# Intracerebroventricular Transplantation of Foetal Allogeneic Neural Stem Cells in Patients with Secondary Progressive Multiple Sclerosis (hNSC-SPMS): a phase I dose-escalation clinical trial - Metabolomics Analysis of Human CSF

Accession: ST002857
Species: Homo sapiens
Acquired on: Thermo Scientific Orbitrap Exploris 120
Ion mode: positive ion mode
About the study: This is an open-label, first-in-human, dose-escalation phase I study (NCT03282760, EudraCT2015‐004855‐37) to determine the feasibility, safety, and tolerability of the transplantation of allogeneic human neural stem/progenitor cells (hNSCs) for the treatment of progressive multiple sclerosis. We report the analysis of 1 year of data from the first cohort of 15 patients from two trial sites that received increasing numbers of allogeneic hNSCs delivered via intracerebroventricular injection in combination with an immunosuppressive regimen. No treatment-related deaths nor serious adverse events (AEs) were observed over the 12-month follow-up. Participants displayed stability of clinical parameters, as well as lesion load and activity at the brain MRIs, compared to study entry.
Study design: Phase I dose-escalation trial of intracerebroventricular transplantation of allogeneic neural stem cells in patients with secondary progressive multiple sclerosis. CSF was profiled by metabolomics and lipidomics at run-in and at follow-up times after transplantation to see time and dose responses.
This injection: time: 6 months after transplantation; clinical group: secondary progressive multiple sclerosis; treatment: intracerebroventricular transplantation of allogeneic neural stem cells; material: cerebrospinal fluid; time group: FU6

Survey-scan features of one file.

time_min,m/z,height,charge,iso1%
3.31,299.0794,2.4e5,-,-
3.31,725.5566,2.0e5,-,-
3.31,309.0252,1.7e5,-,-
3.31,174.1277,1.5e5,-,-
3.31,382.0445,1.5e5,-,-
3.31,79.0291,1.2e5,-,-
3.31,140.0683,1.1e5,-,-
3.31,559.4185,5.7e5,-,-
3.31,149.0449,3.1e5,-,-
3.31,281.0519,3.0e5,-,-
3.31,769.1253,3.0e5,1,60
3.31,243.0711,2.7e5,-,-
3.31,298.0819,2.1e5,-,-
3.32,654.2099,4.3e5,1,47
3.32,207.0324,2.5e5,-,-
3.32,247.1666,2.4e5,-,-
3.32,69.0447,1.4e5,-,-
3.32,792.5891,1.4e5,-,-
3.32,616.1413,2.6e5,-,-
3.33,515.3923,3.8e5,1,35
3.33,537.1500,2.6e5,1,24
3.33,686.1829,2.3e5,-,-
3.33,520.1393,2.1e5,-,-
3.33,912.1973,1.9e5,1,63
3.33,521.1360,1.4e5,-,-
3.33,554.1762,8.2e5,-,-
3.33,561.1281,4.7e5,1,39
3.33,556.1725,2.4e5,-,-
3.33,114.0735,1.9e5,-,-
3.33,732.5538,1.9e5,-,-
3.33,510.4367,9.8e4,-,-
3.33,124.0871,7.4e4,-,-
3.33,141.9586,7.2e4,-,-
3.33,745.5949,5.2e4,-,-
3.34,80.0495,5.6e5,-,-
3.34,795.5735,2.1e5,-,-
3.34,704.2115,1.2e5,-,-
3.34,783.0697,1.1e5,-,-
3.34,780.1911,7.8e5,1,66
3.34,147.9837,3.5e5,-,-
3.34,793.5591,1.4e5,-,-
3.34,792.5520,7.5e4,-,-
3.35,555.1763,3.2e5,-,-
3.35,745.1543,1.6e5,-,-
3.35,746.1548,1.3e5,-,-
3.35,693.1175,1.1e5,1,41
3.35,480.1574,1.1e5,-,-
3.35,747.1524,9.8e4,1,38
3.35,471.3658,2.3e5,1,27
3.35,248.1476,1.3e5,-,-
3.35,932.2034,5.1e4,-,-
3.36,862.1825,2.9e5,1,43
3.36,931.2034,5.0e4,-,-
3.36,140.0683,1.9e5,-,-
3.37,381.2976,6.3e5,1,19
3.37,386.2752,1.3e5,2,47
3.37,739.6069,9.9e4,1,44
3.37,449.2852,5.7e4,-,-
3.37,731.6071,5.0e4,-,-
3.37,341.3051,7.1e5,1,19
3.37,427.3394,9.6e4,1,27
3.37,267.2683,5.3e4,-,-
3.38,411.0938,8.3e4,-,-
3.38,817.1938,3.0e5,-,-
3.38,818.1944,2.6e5,-,-
3.38,819.1920,2.3e5,1,57
3.38,845.1132,2.0e5,1,82
3.38,767.1362,1.8e5,1,54
3.39,124.0871,4.3e5,-,-
3.39,83.0605,4.1e5,-,-
3.39,619.0986,2.5e5,1,44
3.39,87.0918,2.1e5,-,-
3.39,841.1584,8.3e4,1,68
3.39,113.0711,4.2e5,-,-
3.39,614.1432,1.6e5,1,54
3.39,840.1573,8.7e4,-,-
3.39,95.0605,6.2e4,-,-
3.39,110.5219,5.4e4,-,-
3.39,805.1495,5.1e4,-,-
3.40,103.9555,4.0e5,-,-
3.40,880.2641,7.9e4,1,80
3.40,487.1091,1.4e5,1,35
3.40,626.2160,1.1e5,1,60
3.40,767.5779,8.9e4,-,-
3.40,770.6066,6.7e4,-,-
3.40,383.3133,5.8e4,-,-
3.41,707.1695,5.3e5,1,52
3.41,702.2140,4.6e5,1,57
3.41,101.0712,8.3e4,-,-
3.41,770.0624,6.8e4,-,-
3.41,557.1733,6.5e4,-,-
3.41,793.0539,5.5e4,-,-
3.42,675.4235,2.9e5,1,38
3.42,670.4683,2.3e5,1,55
3.42,559.0957,6.4e4,1,47
3.42,554.1401,6.0e4,1,41
3.43,124.0871,3.1e5,-,-
3.43,83.0605,1.6e5,-,-
3.43,521.1185,8.1e4,-,-
3.43,103.9556,3.5e5,-,-
3.44,727.1438,8.9e4,1,61
3.45,835.1237,1.4e5,1,66
3.45,693.1176,1.3e5,1,65
3.45,734.5702,5.3e4,-,-
3.45,854.1749,5.3e4,1,80
3.46,917.1532,5.8e5,1,81
3.46,688.1621,1.1e5,1,54
3.46,877.1604,1.1e5,1,79
3.47,103.9555,3.4e5,-,-
3.47,850.2516,8.3e4,1,67
3.47,776.2325,9.0e4,1,66
3.48,184.9855,6.1e4,-,-
3.48,856.2065,5.6e4,-,-
3.49,103.9555,4.0e5,-,-
3.49,855.2067,9.6e4,-,-
3.49,821.0845,5.0e4,-,-
3.50,124.0870,5.8e5,-,-
3.50,83.0605,5.0e5,-,-
3.50,113.0711,4.9e5,-,-
3.50,163.0978,1.6e5,-,-
3.50,87.0918,1.4e5,-,-
3.50,329.1595,9.0e4,-,-
3.50,465.1271,8.0e4,-,-
3.50,271.2268,6.9e4,-,-
3.50,165.1135,5.8e4,-,-
3.50,179.0927,5.2e4,-,-
3.51,738.3050,1.4e5,-,-
3.51,950.2864,7.4e4,1,75
3.51,743.2604,1.5e5,1,67
3.51,945.2000,8.1e4,-,-
3.52,889.2333,2.5e5,1,82
3.52,739.3060,6.9e4,1,67
3.52,954.3022,6.8e4,1,52
3.52,529.0847,1.3e5,1,37
3.52,524.1293,9.8e4,1,42
3.52,952.3032,6.4e4,-,-
3.52,770.1346,5.3e4,-,-
3.53,113.0711,6.2e5,-,-
3.53,124.0871,5.7e5,-,-
3.53,83.0605,4.3e5,-,-
3.53,765.1790,8.5e4,-,-
3.53,105.9537,2.2e5,-,-
3.53,935.2206,1.2e5,-,-
3.53,87.0918,1.1e5,-,-
3.53,100.1123,8.6e4,-,-
3.53,703.4551,8.1e4,1,58
3.54,698.4998,5.9e4,-,-
3.54,110.5218,5.7e4,-,-
3.54,431.0680,5.5e4,-,-
3.54,716.2298,7.2e5,1,62
3.54,767.1362,2.3e5,1,59
3.54,892.2313,9.8e4,-,-
3.55,780.1913,7.5e5,1,67
3.55,727.1433,7.6e4,1,71
3.55,946.2007,7.4e4,1,92
3.55,745.1541,5.6e4,-,-
3.55,808.2236,5.1e4,1,74
3.55,721.1853,5.9e5,1,62
3.55,284.2948,4.3e5,1,22
3.55,105.9537,1.9e5,-,-
3.55,313.2738,8.5e4,-,-
3.55,667.1769,8.4e4,1,63
3.56,686.2191,1.2e5,1,60
3.56,953.3049,7.0e4,-,-
3.56,691.1748,8.0e4,1,57
3.57,103.9555,3.4e5,-,-
3.57,797.5889,7.4e4,2,54
3.57,771.0698,7.1e4,-,-
3.57,917.5312,5.0e4,-,-
3.57,642.2109,5.2e4,-,-
3.58,270.9777,7.5e4,-,-
3.59,362.9264,4.3e5,-,-
3.59,785.1662,7.2e4,1,47
3.59,647.1665,6.0e4,1,57
3.60,723.1646,8.8e5,1,61
3.60,718.2092,6.1e5,1,60
3.60,124.0871,5.1e5,-,-
3.60,83.0605,4.4e5,-,-
3.60,113.0711,4.2e5,-,-
3.60,87.0918,1.2e5,-,-
3.60,101.0711,9.8e4,-,-
3.61,158.9641,6.1e5,-,-
3.61,430.9139,3.5e5,-,-
3.61,103.9555,3.4e5,-,-
3.61,135.0030,1.2e5,-,-
3.61,216.9227,8.5e4,-,-
3.61,227.9548,8.2e4,-,-
3.61,770.5682,8.1e4,-,-
3.61,294.9390,2.4e5,-,-
3.61,797.0849,5.9e4,-,-
3.61,540.8897,5.7e4,-,-
3.61,610.1846,1.6e5,1,47
3.61,793.5596,1.4e5,-,-
3.61,769.5608,6.4e4,-,-
3.62,536.1657,4.3e5,-,-
3.62,343.2858,6.6e4,-,-
3.62,538.1625,1.2e5,-,-
3.62,541.1212,1.2e5,1,51
3.63,669.1564,5.0e5,1,61
3.63,537.1662,1.8e5,-,-
3.63,579.1059,6.0e4,-,-
3.64,472.9022,5.9e4,-,-
3.64,762.1809,3.5e5,1,64
3.64,693.1169,1.8e5,1,49
3.64,745.1540,7.4e4,-,-
3.65,103.9555,3.5e5,-,-
3.65,688.1616,1.7e5,1,51
3.65,113.9638,7.2e4,-,-
3.65,767.1367,1.1e5,1,70
3.65,83.0605,5.0e5,-,-
3.65,149.0822,1.0e5,-,-
3.65,125.0711,6.8e4,-,-
3.65,167.0927,6.3e4,-,-
3.65,84.0445,5.1e4,-,-
3.66,80.0370,2.0e5,-,-
3.66,310.3105,3.8e5,1,17
3.66,105.9537,1.5e5,-,-
3.66,689.4827,1.2e5,-,-
3.67,799.1595,2.5e5,1,51
3.67,640.5004,1.1e5,-,-
3.67,871.1581,7.7e4,-,-
3.68,75.0998,8.2e4,-,-
3.68,780.1919,5.4e5,-,-
3.68,356.0691,2.4e5,-,-
3.68,767.1621,2.0e5,-,-
3.68,382.0445,1.9e5,-,-
3.68,918.1635,1.8e5,-,-
3.68,239.0951,7.1e4,-,-
3.69,297.0825,8.5e5,-,-
3.69,223.0637,7.8e5,-,-
3.69,299.0617,6.8e5,-,-
3.69,503.1079,5.0e5,1,44
3.69,429.0889,5.0e5,1,26
3.69,248.0589,4.7e5,-,-
3.69,797.1616,4.4e5,-,-
3.69,725.1632,3.8e5,1,67
3.69,308.0257,3.3e5,-,-
3.69,849.1758,3.1e5,1,70
3.69,645.4546,3.1e5,-,-
3.69,298.0818,2.4e5,-,-
3.69,766.1645,2.3e5,-,-
3.69,807.1658,2.2e5,1,38
3.69,535.1704,2.1e5,-,-
3.69,281.0513,2.0e5,-,-
3.69,167.0555,1.9e5,-,-
3.69,357.0671,1.6e5,-,-
3.69,149.0449,1.4e5,-,-
3.69,373.0804,1.3e5,-,-
3.69,217.1046,1.2e5,-,-
3.69,261.1309,1.1e5,-,-
3.69,301.0587,9.5e4,-,-
3.69,88.0758,9.3e4,-,-
3.69,813.1285,8.8e4,-,-
3.69,747.1916,8.6e4,-,-
3.69,791.2483,7.7e4,-,-
3.69,726.5584,6.9e4,-,-
3.69,122.0966,6.5e4,-,-
3.69,225.0606,1.2e5,-,-
3.69,407.5661,8.5e4,-,-
3.70,299.0794,1.2e5,-,-
3.70,806.1686,4.3e5,-,-
3.70,373.0981,4.3e5,1,23
3.70,322.0777,3.7e5,-,-
3.70,746.1900,2.6e5,-,-
3.70,359.0285,2.3e5,1,28
3.70,765.1588,1.7e5,-,-
3.70,300.0612,1.2e5,-,-
3.70,789.1793,1.1e5,-,-
3.70,170.0964,1.0e5,-,-
3.70,768.1619,1.0e5,-,-
3.70,110.5215,9.6e4,-,-
3.70,552.6356,8.2e4,-,-
3.70,523.1338,8.1e4,-,-
3.70,105.0428,7.6e4,-,-
3.70,447.0997,7.5e4,-,-
3.70,190.0714,6.5e4,-,-
3.70,249.0585,6.4e4,-,-
3.70,389.1118,4.2e5,1,29
3.70,798.1612,2.8e5,-,-
3.70,917.1637,2.1e5,1,74
3.70,100.0759,1.6e5,-,-
3.70,79.0291,1.4e5,-,-
3.70,224.0633,1.4e5,-,-
3.70,359.3159,1.2e5,-,-
3.70,415.0367,1.1e5,-,-
3.70,67.0416,7.8e4,-,-
3.70,136.0619,7.3e4,-,-
3.71,601.4289,6.1e5,1,34
3.71,596.4734,1.9e5,-,-
3.71,158.0964,1.4e5,-,-
3.71,225.0429,8.5e4,-,-
3.71,188.0920,6.4e4,-,-
3.71,237.0803,5.1e4,-,-
3.71,88.0758,8.0e4,-,-
3.72,80.0495,6.0e5,-,-
3.72,174.1277,1.7e5,-,-
3.72,924.2712,8.4e4,-,-
3.72,913.1981,5.6e4,-,-
3.73,557.4027,7.4e5,1,33
3.73,552.4474,2.0e5,1,34
3.73,579.1060,6.1e4,-,-
3.73,912.1982,5.8e4,-,-
3.73,727.1438,5.3e4,-,-
3.74,513.3765,7.7e5,1,30
3.74,103.9555,4.0e5,-,-
3.74,745.1538,1.3e5,1,69
3.74,508.4210,1.3e5,-,-
3.74,925.2717,7.2e4,-,-
3.74,597.1169,5.0e4,-,-
3.74,100.1122,6.2e4,-,-
3.74,926.2491,6.1e4,-,-
3.75,85.0761,7.5e5,-,-
3.75,124.0870,5.2e5,-,-
3.75,83.0605,4.4e5,-,-
3.75,87.0918,2.0e5,-,-
3.75,111.0919,1.8e5,-,-
3.75,931.2028,8.3e4,-,-
3.76,590.2672,2.1e5,1,52
3.76,464.3948,9.2e4,-,-
3.76,855.2068,5.0e4,-,-
3.76,469.3501,4.9e5,1,30
3.76,336.3262,2.0e5,-,-
3.76,389.1119,2.0e5,-,-
3.76,527.3922,7.3e4,-,-
3.77,933.2030,6.0e4,-,-
3.77,186.9809,5.8e4,-,-
3.77,800.0795,8.6e4,-,-
3.77,307.1881,7.3e4,-,-
3.77,929.5332,6.9e4,-,-
3.77,816.5588,5.3e4,-,-
3.78,793.5598,6.3e5,2,85
3.78,808.0766,4.4e5,1,48
3.78,707.1697,3.7e5,1,66
3.78,769.5610,2.2e5,2,113
3.78,821.0841,1.5e5,1,47
3.78,411.0938,1.3e5,-,-
3.78,930.5414,1.3e5,-,-
3.78,840.5607,1.2e5,-,-
3.78,883.5393,1.1e5,2,96
3.78,541.1422,1.1e5,-,-
3.78,842.5721,1.0e5,-,-
3.78,367.2456,9.9e4,-,-
3.78,383.2041,9.5e4,-,-
3.78,786.0640,8.3e4,-,-
3.78,895.5407,7.9e4,2,167
3.78,909.5548,7.8e4,2,81
3.78,951.5271,7.1e4,2,63
3.78,830.0697,6.3e4,-,-
3.78,861.5464,5.8e4,2,107
3.78,850.5549,7.7e5,1,48
3.78,782.0611,7.0e5,1,60
3.78,781.0537,6.5e5,-,-
3.78,830.5680,6.0e5,1,56
3.78,876.5707,5.2e5,1,56
3.78,874.5551,4.7e5,1,59
3.78,807.0689,4.2e5,-,-
3.78,819.5744,2.7e5,2,75
3.78,872.5393,2.4e5,1,56
3.78,900.5711,2.2e5,1,56
3.78,918.5412,2.0e5,1,44
3.78,862.5547,1.4e5,2,52
3.78,942.5428,1.3e5,-,-
3.78,898.5558,1.3e5,1,56
3.78,768.5533,1.3e5,-,-
3.78,827.5535,1.2e5,2,80
3.78,751.5731,1.2e5,-,-
3.78,293.2087,1.2e5,-,-
3.78,798.5691,1.2e5,-,-
3.78,756.5527,1.0e5,-,-
3.78,897.5540,1.0e5,-,-
3.78,790.2472,1.0e5,-,-
3.78,483.3659,9.5e4,-,-
3.78,795.2037,9.4e4,1,65
3.78,917.0286,8.4e4,-,-
3.78,319.2245,8.3e4,-,-
3.78,869.2224,8.0e4,1,76
3.78,563.1251,7.8e4,-,-
3.78,798.0920,7.6e4,-,-
3.78,779.6048,7.4e4,-,-
3.78,291.1931,6.7e4,-,-
3.78,541.1213,6.4e4,-,-
3.78,815.5768,6.2e4,-,-
3.79,216.9227,4.5e5,-,-
3.79,102.1279,4.1e5,-,-
3.79,916.5269,3.0e5,1,65
3.79,135.0030,2.8e5,-,-
3.79,352.8976,2.0e5,-,-
3.79,69.0447,1.8e5,-,-
3.79,488.8727,1.8e5,-,-
3.79,856.5834,1.8e5,1,61
3.79,357.3014,1.3e5,-,-
3.79,270.9777,1.2e5,-,-
3.79,902.5867,1.2e5,-,-
3.79,944.5582,9.4e4,-,-
3.79,353.2664,7.6e4,-,-
3.79,849.0412,5.9e4,-,-
3.79,875.0565,5.2e4,-,-
3.79,838.8388,6.8e5,-,-
3.79,770.8515,6.6e5,-,-
3.79,540.8898,5.1e5,-,-
